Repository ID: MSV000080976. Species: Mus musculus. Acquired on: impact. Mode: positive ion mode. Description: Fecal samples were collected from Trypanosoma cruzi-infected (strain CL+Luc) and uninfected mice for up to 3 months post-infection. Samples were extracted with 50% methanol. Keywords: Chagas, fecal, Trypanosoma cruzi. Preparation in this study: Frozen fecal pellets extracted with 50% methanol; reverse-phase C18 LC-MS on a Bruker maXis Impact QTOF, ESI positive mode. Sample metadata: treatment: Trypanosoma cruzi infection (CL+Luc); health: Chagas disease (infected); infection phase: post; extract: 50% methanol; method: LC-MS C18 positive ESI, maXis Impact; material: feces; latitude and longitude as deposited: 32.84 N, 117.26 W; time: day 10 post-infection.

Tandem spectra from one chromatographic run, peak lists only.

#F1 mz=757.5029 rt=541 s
m/z: 99.086, intensity: 3 | m/z: 115.080, intensity: 3 | m/z: 117.060, intensity: 2 | m/z: 117.095, intensity: 9
m/z: 157.125, intensity: 4 | m/z: 175.138, intensity: 8 | m/z: 186.128, intensity: 6 | m/z: 215.149, intensity: 2
m/z: 233.177, intensity: 4 | m/z: 291.219, intensity: 2 | m/z: 313.200, intensity: 2 | m/z: 389.252, intensity: 5
m/z: 447.296, intensity: 8 | m/z: 467.315, intensity: 2 | m/z: 496.339, intensity: 2 | m/z: 505.336, intensity: 5
m/z: 563.371, intensity: 5 | m/z: 621.390, intensity: 3 | m/z: 679.424, intensity: 3 | m/z: 679.458, intensity: 3
m/z: 737.480, intensity: 4 | m/z: 757.503, intensity: 100

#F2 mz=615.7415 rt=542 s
m/z: 87.049, intensity: 3 | m/z: 89.063, intensity: 4 | m/z: 99.084, intensity: 5 | m/z: 115.079, intensity: 4
m/z: 117.095, intensity: 13 | m/z: 133.091, intensity: 6 | m/z: 157.125, intensity: 4 | m/z: 175.137, intensity: 11
m/z: 233.177, intensity: 4 | m/z: 313.200, intensity: 6 | m/z: 331.211, intensity: 6 | m/z: 349.185, intensity: 6
m/z: 360.211, intensity: 4 | m/z: 371.243, intensity: 4 | m/z: 389.250, intensity: 7 | m/z: 447.296, intensity: 17
m/z: 476.303, intensity: 4 | m/z: 505.338, intensity: 8 | m/z: 563.376, intensity: 8 | m/z: 581.350, intensity: 6
m/z: 613.048, intensity: 4 | m/z: 615.742, intensity: 100

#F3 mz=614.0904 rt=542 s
m/z: 99.084, intensity: 31 | m/z: 117.095, intensity: 68 | m/z: 133.091, intensity: 40 | m/z: 175.136, intensity: 40
m/z: 177.116, intensity: 25 | m/z: 233.178, intensity: 29 | m/z: 313.205, intensity: 33 | m/z: 331.208, intensity: 28
m/z: 349.189, intensity: 35 | m/z: 351.231, intensity: 25 | m/z: 371.242, intensity: 26 | m/z: 389.252, intensity: 91
m/z: 407.232, intensity: 25 | m/z: 447.293, intensity: 79 | m/z: 476.302, intensity: 30 | m/z: 505.332, intensity: 73
m/z: 563.373, intensity: 41 | m/z: 581.352, intensity: 35 | m/z: 610.735, intensity: 32 | m/z: 611.066, intensity: 41
m/z: 611.396, intensity: 100 | m/z: 611.893, intensity: 84

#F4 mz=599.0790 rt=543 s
m/z: 99.086, intensity: 23 | m/z: 117.095, intensity: 84 | m/z: 157.127, intensity: 30 | m/z: 175.136, intensity: 59
m/z: 177.116, intensity: 21 | m/z: 233.180, intensity: 26 | m/z: 313.201, intensity: 25 | m/z: 331.212, intensity: 32
m/z: 363.208, intensity: 24 | m/z: 371.239, intensity: 26 | m/z: 389.252, intensity: 61 | m/z: 390.253, intensity: 23
m/z: 425.264, intensity: 22 | m/z: 447.291, intensity: 100 | m/z: 454.788, intensity: 28 | m/z: 479.284, intensity: 22
m/z: 505.337, intensity: 61 | m/z: 537.329, intensity: 30 | m/z: 563.381, intensity: 46 | m/z: 595.376, intensity: 35
m/z: 596.063, intensity: 39 | m/z: 596.386, intensity: 48

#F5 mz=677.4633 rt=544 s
m/z: 89.064, intensity: 55 | m/z: 99.085, intensity: 37 | m/z: 115.080, intensity: 44 | m/z: 117.095, intensity: 79
m/z: 133.090, intensity: 100 | m/z: 157.126, intensity: 44 | m/z: 175.137, intensity: 74 | m/z: 177.114, intensity: 42
m/z: 389.249, intensity: 36 | m/z: 447.294, intensity: 37 | m/z: 477.305, intensity: 30 | m/z: 479.288, intensity: 26
m/z: 579.371, intensity: 33 | m/z: 593.387, intensity: 28 | m/z: 619.412, intensity: 27 | m/z: 623.393, intensity: 30
m/z: 637.409, intensity: 33 | m/z: 651.418, intensity: 26 | m/z: 653.412, intensity: 26 | m/z: 674.108, intensity: 64
m/z: 674.444, intensity: 98 | m/z: 674.780, intensity: 47

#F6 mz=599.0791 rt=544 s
m/z: 87.049, intensity: 28 | m/z: 117.094, intensity: 100 | m/z: 133.089, intensity: 48 | m/z: 157.125, intensity: 53
m/z: 175.136, intensity: 41 | m/z: 233.178, intensity: 31 | m/z: 305.160, intensity: 40 | m/z: 313.198, intensity: 34
m/z: 331.210, intensity: 50 | m/z: 363.203, intensity: 32 | m/z: 389.253, intensity: 78 | m/z: 396.245, intensity: 42
m/z: 421.239, intensity: 39 | m/z: 447.296, intensity: 94 | m/z: 479.284, intensity: 38 | m/z: 505.335, intensity: 78
m/z: 506.345, intensity: 34 | m/z: 537.324, intensity: 28 | m/z: 563.377, intensity: 44 | m/z: 595.364, intensity: 46
m/z: 596.057, intensity: 37 | m/z: 596.382, intensity: 36

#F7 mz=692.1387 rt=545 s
m/z: 87.048, intensity: 28 | m/z: 89.063, intensity: 34 | m/z: 99.084, intensity: 38 | m/z: 115.080, intensity: 39
m/z: 117.096, intensity: 100 | m/z: 133.091, intensity: 60 | m/z: 157.126, intensity: 51 | m/z: 175.137, intensity: 86
m/z: 177.116, intensity: 44 | m/z: 233.179, intensity: 54 | m/z: 331.214, intensity: 24 | m/z: 371.239, intensity: 23
m/z: 389.250, intensity: 52 | m/z: 447.294, intensity: 67 | m/z: 505.336, intensity: 47 | m/z: 563.380, intensity: 24
m/z: 621.424, intensity: 23 | m/z: 634.430, intensity: 29 | m/z: 679.460, intensity: 31 | m/z: 688.776, intensity: 52
m/z: 689.117, intensity: 54 | m/z: 689.448, intensity: 35

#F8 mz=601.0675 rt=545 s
m/z: 87.048, intensity: 4 | m/z: 117.095, intensity: 9 | m/z: 133.089, intensity: 4 | m/z: 175.138, intensity: 8
m/z: 233.180, intensity: 5 | m/z: 305.163, intensity: 4 | m/z: 313.203, intensity: 4 | m/z: 331.216, intensity: 5
m/z: 363.204, intensity: 4 | m/z: 389.252, intensity: 13 | m/z: 396.243, intensity: 4 | m/z: 425.269, intensity: 4
m/z: 429.289, intensity: 4 | m/z: 447.293, intensity: 11 | m/z: 448.298, intensity: 4 | m/z: 454.291, intensity: 5
m/z: 483.310, intensity: 4 | m/z: 505.337, intensity: 12 | m/z: 506.336, intensity: 5 | m/z: 563.380, intensity: 7
m/z: 595.368, intensity: 6 | m/z: 601.066, intensity: 100

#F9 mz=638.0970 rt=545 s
m/z: 87.050, intensity: 88 | m/z: 103.042, intensity: 38 | m/z: 117.095, intensity: 86 | m/z: 133.090, intensity: 40
m/z: 175.138, intensity: 51 | m/z: 177.115, intensity: 28 | m/z: 233.180, intensity: 63 | m/z: 389.255, intensity: 55
m/z: 447.261, intensity: 26 | m/z: 447.296, intensity: 54 | m/z: 505.334, intensity: 49 | m/z: 563.382, intensity: 48
m/z: 615.416, intensity: 36 | m/z: 615.747, intensity: 46 | m/z: 617.411, intensity: 36 | m/z: 621.421, intensity: 29
m/z: 634.743, intensity: 63 | m/z: 635.079, intensity: 100 | m/z: 635.154, intensity: 47 | m/z: 635.413, intensity: 72
m/z: 635.745, intensity: 45 | m/z: 636.156, intensity: 37

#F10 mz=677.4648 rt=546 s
m/z: 87.048, intensity: 34 | m/z: 89.064, intensity: 56 | m/z: 99.084, intensity: 68 | m/z: 108.091, intensity: 30
m/z: 115.079, intensity: 41 | m/z: 117.095, intensity: 100 | m/z: 133.090, intensity: 83 | m/z: 157.128, intensity: 40
m/z: 175.137, intensity: 75 | m/z: 177.115, intensity: 53 | m/z: 233.178, intensity: 30 | m/z: 349.192, intensity: 30
m/z: 389.251, intensity: 54 | m/z: 447.290, intensity: 42 | m/z: 449.276, intensity: 31 | m/z: 463.289, intensity: 47
m/z: 505.337, intensity: 48 | m/z: 563.377, intensity: 49 | m/z: 621.421, intensity: 45 | m/z: 674.111, intensity: 31
m/z: 674.445, intensity: 53 | m/z: 674.771, intensity: 32

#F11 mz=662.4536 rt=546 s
m/z: 87.049, intensity: 38 | m/z: 89.064, intensity: 30 | m/z: 99.085, intensity: 30 | m/z: 115.079, intensity: 34
m/z: 117.095, intensity: 73 | m/z: 133.089, intensity: 76 | m/z: 144.081, intensity: 23 | m/z: 175.136, intensity: 54
m/z: 177.117, intensity: 59 | m/z: 233.179, intensity: 36 | m/z: 349.188, intensity: 26 | m/z: 389.250, intensity: 26
m/z: 447.300, intensity: 37 | m/z: 463.289, intensity: 23 | m/z: 477.302, intensity: 33 | m/z: 535.345, intensity: 35
m/z: 563.382, intensity: 32 | m/z: 593.388, intensity: 21 | m/z: 659.433, intensity: 100 | m/z: 659.764, intensity: 84
m/z: 660.100, intensity: 47 | m/z: 660.437, intensity: 42

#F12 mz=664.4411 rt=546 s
m/z: 89.064, intensity: 4 | m/z: 99.085, intensity: 7 | m/z: 115.080, intensity: 4 | m/z: 117.095, intensity: 11
m/z: 133.090, intensity: 11 | m/z: 144.081, intensity: 4 | m/z: 157.126, intensity: 6 | m/z: 175.137, intensity: 5
m/z: 177.117, intensity: 6 | m/z: 389.255, intensity: 7 | m/z: 440.256, intensity: 4 | m/z: 447.294, intensity: 5
m/z: 505.328, intensity: 5 | m/z: 535.341, intensity: 4 | m/z: 563.377, intensity: 4 | m/z: 609.407, intensity: 5
m/z: 651.429, intensity: 4 | m/z: 661.413, intensity: 6 | m/z: 661.749, intensity: 5 | m/z: 662.411, intensity: 6
m/z: 662.742, intensity: 4 | m/z: 664.440, intensity: 100

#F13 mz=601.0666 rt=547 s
m/z: 117.096, intensity: 14 | m/z: 133.090, intensity: 5 | m/z: 157.108, intensity: 4 | m/z: 157.124, intensity: 6
m/z: 173.101, intensity: 4 | m/z: 175.137, intensity: 9 | m/z: 233.179, intensity: 4 | m/z: 313.204, intensity: 7
m/z: 331.215, intensity: 4 | m/z: 371.240, intensity: 5 | m/z: 389.252, intensity: 13 | m/z: 396.247, intensity: 4
m/z: 447.293, intensity: 9 | m/z: 448.299, intensity: 4 | m/z: 454.289, intensity: 5 | m/z: 479.283, intensity: 4
m/z: 505.335, intensity: 11 | m/z: 512.334, intensity: 4 | m/z: 537.328, intensity: 4 | m/z: 563.375, intensity: 5
m/z: 595.372, intensity: 6 | m/z: 601.067, intensity: 100

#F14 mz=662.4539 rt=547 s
m/z: 87.049, intensity: 23 | m/z: 89.064, intensity: 38 | m/z: 99.085, intensity: 30 | m/z: 115.080, intensity: 31
m/z: 117.095, intensity: 100 | m/z: 133.090, intensity: 64 | m/z: 157.128, intensity: 31 | m/z: 175.138, intensity: 51
m/z: 233.176, intensity: 25 | m/z: 389.252, intensity: 44 | m/z: 433.274, intensity: 23 | m/z: 447.289, intensity: 41
m/z: 495.279, intensity: 23 | m/z: 505.335, intensity: 38 | m/z: 549.355, intensity: 28 | m/z: 563.377, intensity: 25
m/z: 607.397, intensity: 28 | m/z: 621.420, intensity: 24 | m/z: 651.427, intensity: 25 | m/z: 659.435, intensity: 53
m/z: 659.764, intensity: 33 | m/z: 660.102, intensity: 22

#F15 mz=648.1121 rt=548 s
m/z: 89.064, intensity: 43 | m/z: 99.084, intensity: 42 | m/z: 115.080, intensity: 43 | m/z: 117.095, intensity: 86
m/z: 133.090, intensity: 74 | m/z: 157.127, intensity: 41 | m/z: 175.136, intensity: 100 | m/z: 177.116, intensity: 48
m/z: 233.179, intensity: 42 | m/z: 313.201, intensity: 31 | m/z: 389.254, intensity: 75 | m/z: 447.292, intensity: 70
m/z: 449.273, intensity: 38 | m/z: 477.306, intensity: 36 | m/z: 505.338, intensity: 58 | m/z: 535.345, intensity: 29
m/z: 563.378, intensity: 30 | m/z: 637.412, intensity: 31 | m/z: 644.756, intensity: 84 | m/z: 645.088, intensity: 99
m/z: 645.421, intensity: 81 | m/z: 645.759, intensity: 34

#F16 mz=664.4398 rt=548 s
m/z: 99.085, intensity: 5 | m/z: 117.095, intensity: 8 | m/z: 133.089, intensity: 6 | m/z: 157.127, intensity: 4
m/z: 175.136, intensity: 6 | m/z: 177.116, intensity: 4 | m/z: 233.177, intensity: 3 | m/z: 313.201, intensity: 4
m/z: 389.251, intensity: 5 | m/z: 437.240, intensity: 4 | m/z: 447.292, intensity: 8 | m/z: 448.297, intensity: 3
m/z: 505.335, intensity: 8 | m/z: 563.377, intensity: 6 | m/z: 609.413, intensity: 3 | m/z: 609.754, intensity: 3
m/z: 611.360, intensity: 3 | m/z: 621.419, intensity: 5 | m/z: 661.418, intensity: 4 | m/z: 661.744, intensity: 4
m/z: 662.418, intensity: 4 | m/z: 664.440, intensity: 100

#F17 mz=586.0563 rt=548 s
m/z: 87.049, intensity: 5 | m/z: 117.095, intensity: 8 | m/z: 157.126, intensity: 4 | m/z: 175.135, intensity: 9
m/z: 233.180, intensity: 6 | m/z: 255.158, intensity: 3 | m/z: 299.147, intensity: 4 | m/z: 313.204, intensity: 6
m/z: 331.209, intensity: 5 | m/z: 374.227, intensity: 3 | m/z: 377.214, intensity: 4 | m/z: 389.253, intensity: 12
m/z: 403.248, intensity: 4 | m/z: 447.293, intensity: 15 | m/z: 448.292, intensity: 4 | m/z: 493.302, intensity: 4
m/z: 505.333, intensity: 8 | m/z: 551.342, intensity: 5 | m/z: 563.386, intensity: 5 | m/z: 583.379, intensity: 4
m/z: 584.376, intensity: 7 | m/z: 586.056, intensity: 100

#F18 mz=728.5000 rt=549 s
m/z: 87.049, intensity: 2 | m/z: 99.085, intensity: 3 | m/z: 115.079, intensity: 2 | m/z: 117.095, intensity: 9
m/z: 157.108, intensity: 2 | m/z: 157.126, intensity: 3 | m/z: 175.137, intensity: 5 | m/z: 186.128, intensity: 3
m/z: 233.178, intensity: 3 | m/z: 313.202, intensity: 2 | m/z: 331.213, intensity: 2 | m/z: 389.254, intensity: 7
m/z: 447.294, intensity: 8 | m/z: 448.298, intensity: 2 | m/z: 505.335, intensity: 8 | m/z: 506.342, intensity: 2
m/z: 563.378, intensity: 6 | m/z: 564.383, intensity: 2 | m/z: 621.420, intensity: 5 | m/z: 622.422, intensity: 2
m/z: 679.465, intensity: 4 | m/z: 728.500, intensity: 100

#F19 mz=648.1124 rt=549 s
m/z: 87.049, intensity: 41 | m/z: 89.065, intensity: 36 | m/z: 99.085, intensity: 48 | m/z: 115.079, intensity: 39
m/z: 117.095, intensity: 100 | m/z: 133.089, intensity: 73 | m/z: 157.125, intensity: 30 | m/z: 175.136, intensity: 69
m/z: 177.116, intensity: 37 | m/z: 233.179, intensity: 47 | m/z: 331.212, intensity: 27 | m/z: 389.253, intensity: 56
m/z: 393.212, intensity: 38 | m/z: 435.259, intensity: 40 | m/z: 447.298, intensity: 73 | m/z: 449.273, intensity: 28
m/z: 505.334, intensity: 53 | m/z: 563.377, intensity: 34 | m/z: 621.414, intensity: 47 | m/z: 644.754, intensity: 83
m/z: 645.096, intensity: 67 | m/z: 645.424, intensity: 56

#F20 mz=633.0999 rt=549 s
m/z: 87.049, intensity: 46 | m/z: 89.064, intensity: 28 | m/z: 117.094, intensity: 58 | m/z: 133.089, intensity: 32
m/z: 175.137, intensity: 48 | m/z: 177.116, intensity: 35 | m/z: 233.179, intensity: 26 | m/z: 313.205, intensity: 24
m/z: 331.210, intensity: 22 | m/z: 389.250, intensity: 30 | m/z: 405.248, intensity: 22 | m/z: 419.260, intensity: 24
m/z: 447.293, intensity: 55 | m/z: 449.274, intensity: 26 | m/z: 505.330, intensity: 27 | m/z: 535.343, intensity: 22
m/z: 563.380, intensity: 29 | m/z: 621.420, intensity: 25 | m/z: 623.399, intensity: 39 | m/z: 630.080, intensity: 79
m/z: 630.420, intensity: 100 | m/z: 630.756, intensity: 56

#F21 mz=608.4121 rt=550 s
m/z: 87.049, intensity: 58 | m/z: 115.080, intensity: 23 | m/z: 117.094, intensity: 88 | m/z: 133.090, intensity: 29
m/z: 157.129, intensity: 26 | m/z: 175.137, intensity: 65 | m/z: 233.178, intensity: 36 | m/z: 313.203, intensity: 48
m/z: 331.208, intensity: 27 | m/z: 371.243, intensity: 30 | m/z: 389.252, intensity: 85 | m/z: 439.263, intensity: 25
m/z: 447.294, intensity: 93 | m/z: 449.238, intensity: 40 | m/z: 505.336, intensity: 61 | m/z: 555.354, intensity: 24
m/z: 563.374, intensity: 53 | m/z: 565.324, intensity: 26 | m/z: 605.400, intensity: 100 | m/z: 605.740, intensity: 86
m/z: 606.066, intensity: 34 | m/z: 606.394, intensity: 44

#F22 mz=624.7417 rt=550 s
m/z: 89.065, intensity: 4 | m/z: 99.085, intensity: 7 | m/z: 117.095, intensity: 17 | m/z: 133.090, intensity: 6
m/z: 157.127, intensity: 8 | m/z: 175.135, intensity: 11 | m/z: 233.176, intensity: 5 | m/z: 313.200, intensity: 6
m/z: 319.141, intensity: 4 | m/z: 377.181, intensity: 5 | m/z: 389.254, intensity: 11 | m/z: 403.231, intensity: 6
m/z: 447.297, intensity: 11 | m/z: 461.276, intensity: 5 | m/z: 490.301, intensity: 5 | m/z: 505.336, intensity: 7
m/z: 563.379, intensity: 6 | m/z: 577.355, intensity: 4 | m/z: 609.344, intensity: 4 | m/z: 621.406, intensity: 13
m/z: 622.026, intensity: 7 | m/z: 624.740, intensity: 100

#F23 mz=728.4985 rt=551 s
m/z: 99.084, intensity: 3 | m/z: 117.095, intensity: 5 | m/z: 133.090, intensity: 2 | m/z: 157.109, intensity: 3
m/z: 157.125, intensity: 3 | m/z: 175.137, intensity: 5 | m/z: 186.129, intensity: 3 | m/z: 233.179, intensity: 3
m/z: 313.201, intensity: 3 | m/z: 331.211, intensity: 3 | m/z: 389.253, intensity: 6 | m/z: 447.295, intensity: 8
m/z: 505.337, intensity: 7 | m/z: 506.342, intensity: 2 | m/z: 563.378, intensity: 6 | m/z: 621.421, intensity: 5
m/z: 622.423, intensity: 2 | m/z: 668.450, intensity: 2 | m/z: 679.459, intensity: 4 | m/z: 680.463, intensity: 2
m/z: 726.793, intensity: 2 | m/z: 728.499, intensity: 100

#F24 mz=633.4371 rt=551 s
m/z: 87.049, intensity: 50 | m/z: 89.065, intensity: 39 | m/z: 99.085, intensity: 34 | m/z: 115.079, intensity: 40
m/z: 117.096, intensity: 100 | m/z: 133.090, intensity: 57 | m/z: 157.127, intensity: 49 | m/z: 175.135, intensity: 77
m/z: 233.176, intensity: 37 | m/z: 331.211, intensity: 38 | m/z: 349.183, intensity: 36 | m/z: 389.249, intensity: 71
m/z: 429.286, intensity: 34 | m/z: 447.294, intensity: 74 | m/z: 448.297, intensity: 33 | m/z: 505.332, intensity: 57
m/z: 563.369, intensity: 47 | m/z: 621.423, intensity: 45 | m/z: 630.078, intensity: 73 | m/z: 630.415, intensity: 75
m/z: 630.747, intensity: 45 | m/z: 631.910, intensity: 39

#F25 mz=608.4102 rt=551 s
m/z: 89.065, intensity: 23 | m/z: 115.078, intensity: 26 | m/z: 117.095, intensity: 42 | m/z: 133.092, intensity: 17
m/z: 175.139, intensity: 35 | m/z: 255.158, intensity: 15 | m/z: 313.205, intensity: 25 | m/z: 333.155, intensity: 25
m/z: 389.251, intensity: 38 | m/z: 391.199, intensity: 18 | m/z: 410.748, intensity: 12 | m/z: 447.295, intensity: 31
m/z: 448.292, intensity: 18 | m/z: 449.241, intensity: 15 | m/z: 497.803, intensity: 12 | m/z: 505.322, intensity: 26
m/z: 563.378, intensity: 24 | m/z: 565.327, intensity: 12 | m/z: 605.398, intensity: 89 | m/z: 605.736, intensity: 100
m/z: 606.066, intensity: 67 | m/z: 606.400, intensity: 37

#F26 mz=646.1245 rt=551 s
m/z: 99.085, intensity: 21 | m/z: 115.079, intensity: 24 | m/z: 117.096, intensity: 70 | m/z: 133.091, intensity: 24
m/z: 157.126, intensity: 33 | m/z: 175.137, intensity: 53 | m/z: 331.214, intensity: 26 | m/z: 389.254, intensity: 56
m/z: 393.214, intensity: 24 | m/z: 447.292, intensity: 61 | m/z: 451.254, intensity: 21 | m/z: 505.336, intensity: 53
m/z: 563.381, intensity: 42 | m/z: 564.380, intensity: 22 | m/z: 567.334, intensity: 26 | m/z: 620.414, intensity: 23
m/z: 621.418, intensity: 35 | m/z: 625.380, intensity: 26 | m/z: 643.170, intensity: 24 | m/z: 643.404, intensity: 26
m/z: 644.086, intensity: 100 | m/z: 644.421, intensity: 96

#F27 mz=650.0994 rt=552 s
m/z: 89.065, intensity: 7 | m/z: 117.094, intensity: 14 | m/z: 133.090, intensity: 8 | m/z: 175.137, intensity: 13
m/z: 177.116, intensity: 7 | m/z: 313.202, intensity: 8 | m/z: 331.214, intensity: 11 | m/z: 382.229, intensity: 7
m/z: 389.252, intensity: 16 | m/z: 393.212, intensity: 10 | m/z: 411.250, intensity: 7 | m/z: 440.270, intensity: 10
m/z: 447.294, intensity: 22 | m/z: 469.289, intensity: 9 | m/z: 498.312, intensity: 7 | m/z: 505.337, intensity: 14
m/z: 563.375, intensity: 14 | m/z: 621.422, intensity: 9 | m/z: 625.382, intensity: 7 | m/z: 647.724, intensity: 7
m/z: 648.437, intensity: 15 | m/z: 650.099, intensity: 100

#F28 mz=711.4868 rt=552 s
m/z: 87.049, intensity: 43 | m/z: 89.064, intensity: 32 | m/z: 99.084, intensity: 40 | m/z: 115.079, intensity: 53
m/z: 117.095, intensity: 100 | m/z: 133.090, intensity: 56 | m/z: 144.082, intensity: 33 | m/z: 157.127, intensity: 39
m/z: 175.137, intensity: 71 | m/z: 177.116, intensity: 36 | m/z: 233.178, intensity: 28 | m/z: 389.247, intensity: 26
m/z: 593.386, intensity: 24 | m/z: 623.398, intensity: 26 | m/z: 653.423, intensity: 28 | m/z: 653.778, intensity: 24
m/z: 667.429, intensity: 26 | m/z: 697.438, intensity: 24 | m/z: 707.792, intensity: 35 | m/z: 708.132, intensity: 75
m/z: 708.466, intensity: 79 | m/z: 708.800, intensity: 54

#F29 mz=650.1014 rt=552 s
m/z: 115.080, intensity: 6 | m/z: 117.096, intensity: 19 | m/z: 175.136, intensity: 13 | m/z: 233.180, intensity: 8
m/z: 313.205, intensity: 10 | m/z: 331.211, intensity: 8 | m/z: 389.254, intensity: 17 | m/z: 393.212, intensity: 9
m/z: 411.250, intensity: 8 | m/z: 440.275, intensity: 8 | m/z: 447.294, intensity: 23 | m/z: 448.302, intensity: 6
m/z: 451.251, intensity: 6 | m/z: 498.314, intensity: 9 | m/z: 505.337, intensity: 19 | m/z: 563.377, intensity: 14
m/z: 567.334, intensity: 6 | m/z: 621.425, intensity: 9 | m/z: 625.381, intensity: 12 | m/z: 648.065, intensity: 7
m/z: 648.437, intensity: 13 | m/z: 650.099, intensity: 100

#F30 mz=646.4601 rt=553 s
m/z: 99.084, intensity: 9 | m/z: 117.095, intensity: 22 | m/z: 133.090, intensity: 13 | m/z: 175.137, intensity: 22
m/z: 177.116, intensity: 11 | m/z: 233.176, intensity: 10 | m/z: 313.200, intensity: 11 | m/z: 389.253, intensity: 30
m/z: 393.209, intensity: 18 | m/z: 411.250, intensity: 11 | m/z: 440.271, intensity: 11 | m/z: 447.295, intensity: 32
m/z: 469.291, intensity: 10 | m/z: 505.336, intensity: 26 | m/z: 527.337, intensity: 10 | m/z: 563.378, intensity: 23
m/z: 620.415, intensity: 14 | m/z: 621.421, intensity: 14 | m/z: 625.379, intensity: 20 | m/z: 644.087, intensity: 84
m/z: 644.419, intensity: 100 | m/z: 644.754, intensity: 78
